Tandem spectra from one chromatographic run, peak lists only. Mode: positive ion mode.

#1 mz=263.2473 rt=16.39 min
- > 20 %: 245.2019; 132.0904
- 5–20 %: 217.1216; 207.1205; 205.1470; 203.1997; 189.1248; 179.1752; 175.1739; 165.1827; 163.1151; 161.0806; 149.0628; 135.0678; 123.0837; 109.1150
- ≤ 5 %: 221.1611; 219.1820; 206.1657; 193.1367; 177.1967; 137.0715

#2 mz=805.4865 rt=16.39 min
- > 20 %: 228.2036; 227.2006; 103.0390
- 5–20 %: 646.0204; 379.0345; 372.3319; 328.1481; 234.9576; 186.0568; 180.9911; 122.0697; 92.9169

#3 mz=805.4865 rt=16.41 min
- > 20 %: 788.8040; 787.7677; 787.1276; 769.6014; 747.6797; 745.5294; 720.2910; 620.7531; 537.3214; 228.2650; 227.1949
- 5–20 %: 775.3741; 773.8895; 773.2595; 760.6719; 731.5991; 715.5242; 702.3107; 644.6686; 643.5166; 449.3938; 389.2028

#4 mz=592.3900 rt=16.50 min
- > 20 %: 104.0422; 103.0389
- 5–20 %: 592.3987; 279.2227; 278.2193; 277.2157; 234.1927; 233.1897; 166.0940; 165.0909; 147.0649; 121.0646; 105.0429
- ≤ 5 %: 463.2437; 236.1211; 235.1171; 209.1167; 191.0911; 148.0679; 147.0809; 133.0859; 122.0678

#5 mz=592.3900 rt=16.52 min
- > 20 %: 575.4696; 574.4318; 463.3003; 462.3173; 461.2636; 322.2592; 279.1730; 278.2145; 277.2322; 236.1150; 235.1064
- 5–20 %: 323.2377; 321.2452; 281.1556; 280.1765; 237.1005; 211.1593; 210.1015; 209.0819; 191.0869; 165.0692; 147.0177

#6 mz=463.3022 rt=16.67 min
- > 20 %: 446.2219; 445.4471; 405.3606; 370.8750
- 5–20 %: 454.8893; 403.4235
- ≤ 5 %: 431.4274; 427.4878; 419.4780; 417.4467; 407.2906; 406.2509; 362.3520; 323.3325; 264.2923

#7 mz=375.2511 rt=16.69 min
- > 20 %: 318.1976; 291.2058; 274.1691; 259.1358
- 5–20 %: 331.2500; 317.2576; 292.1549; 255.2364
- ≤ 5 %: 357.2433; 332.2447; 330.2624; 301.1407; 290.2657; 275.0786; 256.2319; 232.0948; 217.0990

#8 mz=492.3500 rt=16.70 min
- > 20 %: 405.2736; 363.3021
- 5–20 %: 474.3851; 379.2953; 364.2951
- ≤ 5 %: 483.9716; 483.2595; 475.4089; 473.4945; 406.2272

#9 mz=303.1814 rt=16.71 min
- > 20 %: 285.2632; 257.1910; 247.1558; 220.1598; 219.0870; 201.0814; 135.0699
- 5–20 %: 275.1942; 267.3057; 259.2874; 245.2832; 243.1774; 233.2058; 229.2491; 215.1899; 205.1640; 203.1402; 191.1324; 177.1122; 165.0807; 149.0903; 145.1192

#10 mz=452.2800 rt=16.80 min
- > 20 %: 434.2957; 311.2629
- 5–20 %: 435.2924; 407.4148
- ≤ 5 %: 391.2662; 317.1354

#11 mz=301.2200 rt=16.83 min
- > 20 %: 283.2848; 217.1736; 201.1850; 135.1260
- 5–20 %: 301.2225; 273.3394; 264.1489; 257.2357; 245.2057; 243.1995; 231.1805; 229.2382; 227.1966; 203.1832; 189.1904; 179.1448; 175.1653; 162.9669; 161.1483; 151.1701; 149.0605; 140.1402

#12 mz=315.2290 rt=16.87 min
- > 20 %: 298.2352; 297.2312; 259.2004; 245.1727; 241.2094; 195.2069; 173.1227
- 5–20 %: 296.3441; 279.1914; 273.2326; 269.2682; 257.1396; 231.1738; 229.1401; 203.1006; 193.1459; 187.1891; 185.2124; 175.2082; 119.0046; 117.1123; 85.0947

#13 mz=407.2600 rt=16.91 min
- > 20 %: 389.3524; 377.3217; 376.3509; 305.2341; 304.2355; 303.2454
- 5–20 %: 378.0484; 375.3421; 361.3412; 169.0823
- ≤ 5 %: 390.3160; 388.3759; 371.3428; 349.3761; 333.2694; 186.0781

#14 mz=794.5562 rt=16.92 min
- > 20 %: 647.4274; 563.3691
- 5–20 %: 581.3799; 507.3053; 497.3224; 479.3121; 277.2159; 233.1895; 147.0801; 121.0646
- ≤ 5 %: 665.4377; 573.3529; 247.2049; 165.0906; 149.0961; 133.0856

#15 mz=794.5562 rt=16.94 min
- > 20 %: 777.6223; 647.4967; 643.5162
- ≤ 5 %: 776.6471; 749.5890; 648.2456; 531.4487

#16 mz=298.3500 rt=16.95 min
- > 20 %: 281.2264; 280.2650; 270.2893; 263.2247
- 5–20 %: 256.2351; 245.2483
- ≤ 5 %: 262.2693; 242.1861; 239.2884; 238.2413; 211.2459; 199.1689; 197.2463; 185.1056; 183.0941; 179.1535; 167.1575; 157.1483; 139.0347

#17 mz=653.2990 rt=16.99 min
- > 20 %: 597.3091
- 5–20 %: 635.3766; 579.3320; 541.2736

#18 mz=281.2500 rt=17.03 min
- > 20 %: 263.2806; 245.2570
- 5–20 %: 264.2450; 246.2253; 235.2689; 223.2252; 207.1863; 169.1973; 123.1492
- ≤ 5 %: 225.2065; 224.2838; 221.0981; 206.1939; 205.2171; 183.1494; 181.2146; 179.1531; 165.1613; 151.1507; 149.1801; 139.0861; 137.1550

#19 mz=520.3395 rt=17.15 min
- > 20 %: 502.3715; 184.0571
- 5–20 %: 511.9461; 503.3868
- ≤ 5 %: 475.3321; 457.4231

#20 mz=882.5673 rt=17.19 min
- > 20 %: 782.5706; 750.7018; 668.5723; 581.4430; 499.3394; 467.3853
- 5–20 %: 865.6459; 864.7450; 742.6410; 585.4700; 385.2980; 363.3058; 298.1494; 216.0778; 184.1618
- ≤ 5 %: 795.7622; 582.2546; 367.3669; 302.2372

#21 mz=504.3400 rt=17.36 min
- > 20 %: 104.0422; 103.0388
- 5–20 %: 279.2219; 278.2184; 277.2157; 234.1937; 233.1904; 166.0943; 165.0908; 122.0678; 121.0647; 108.0441; 105.0430
- ≤ 5 %: 348.8222; 235.1974; 210.1208; 209.1141; 148.0819; 147.0795; 147.0652; 130.9508; 104.1074

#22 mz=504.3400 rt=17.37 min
- > 20 %: 487.3975; 486.4209; 375.2166; 374.2445; 373.2451
- 5–20 %: 235.1313; 210.1155; 209.1220
- ≤ 5 %: 375.8372; 323.3014; 322.3020; 280.1762; 279.2353; 278.2680; 277.2542; 237.1094; 236.1065; 211.1298; 165.0848; 103.0387

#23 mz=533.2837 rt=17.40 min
- > 20 %: 515.3214; 194.9795
- 5–20 %: 524.6210; 516.4019; 475.1299; 473.3074; 441.3454; 379.3657; 339.2933
- ≤ 5 %: 501.4045; 497.4923; 487.4575; 421.3976; 420.4236; 375.1909; 363.3380; 176.9410

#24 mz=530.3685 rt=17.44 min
- > 20 %: 485.3500; 404.2616; 373.1497
- 5–20 %: 522.0438; 513.4003; 512.4543; 486.4758; 467.3721; 442.3466; 403.2451; 359.1871; 336.2643; 335.2539; 321.2957; 292.2525; 291.2888; 279.1210; 277.2424; 235.1390; 209.0617; 133.0252
- ≤ 5 %: 472.2978

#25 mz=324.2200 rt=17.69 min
- > 20 %: 307.2825
- 5–20 %: 306.2910; 279.2474
- ≤ 5 %: 305.2298; 296.3300; 289.3552; 123.0943

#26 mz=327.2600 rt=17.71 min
- > 20 %: 169.1289
- 5–20 %: 309.2945; 267.2598; 214.1792; 205.1522; 169.9859; 151.1449
- ≤ 5 %: 310.3298; 271.2629; 253.2251; 251.1071; 225.2785; 137.0438

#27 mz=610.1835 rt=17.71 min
- > 20 %: 355.0695; 299.0614; 285.0093; 221.0840
- 5–20 %: 418.9950; 415.0361; 400.9844; 344.9760; 281.0508; 239.0946; 167.0553; 149.0447
- ≤ 5 %: 225.0427; 184.0734

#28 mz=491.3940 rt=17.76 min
- > 20 %: 491.3933; 379.2686
- ≤ 5 %: 276.2054; 225.1456

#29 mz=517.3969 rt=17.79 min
- > 20 %: 517.3968; 431.3362
- 5–20 %: 487.3986; 461.3341; 388.2817; 363.2736
- ≤ 5 %: 458.2365; 444.3443; 390.2970; 364.2812; 362.2660

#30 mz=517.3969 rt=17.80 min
- > 20 %: 487.4964; 461.4339; 431.4365; 364.3715
- 5–20 %: 500.4231; 499.4530; 432.1726; 390.3755; 362.3182
- ≤ 5 %: 459.3529; 444.4776; 430.4603; 363.3703

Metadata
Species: Homo sapiens
Acquired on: LTQ Orbitrap Velos
Study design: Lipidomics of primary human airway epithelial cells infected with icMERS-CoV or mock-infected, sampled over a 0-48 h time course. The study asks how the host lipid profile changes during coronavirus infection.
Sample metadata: treatment: icMERS-CoV infection; time: 0 h; method: lipidomics LC-MS/MS positive mode, HSS T3 column, LTQ Orbitrap Velos; material: primary human airway epithelial cells
Data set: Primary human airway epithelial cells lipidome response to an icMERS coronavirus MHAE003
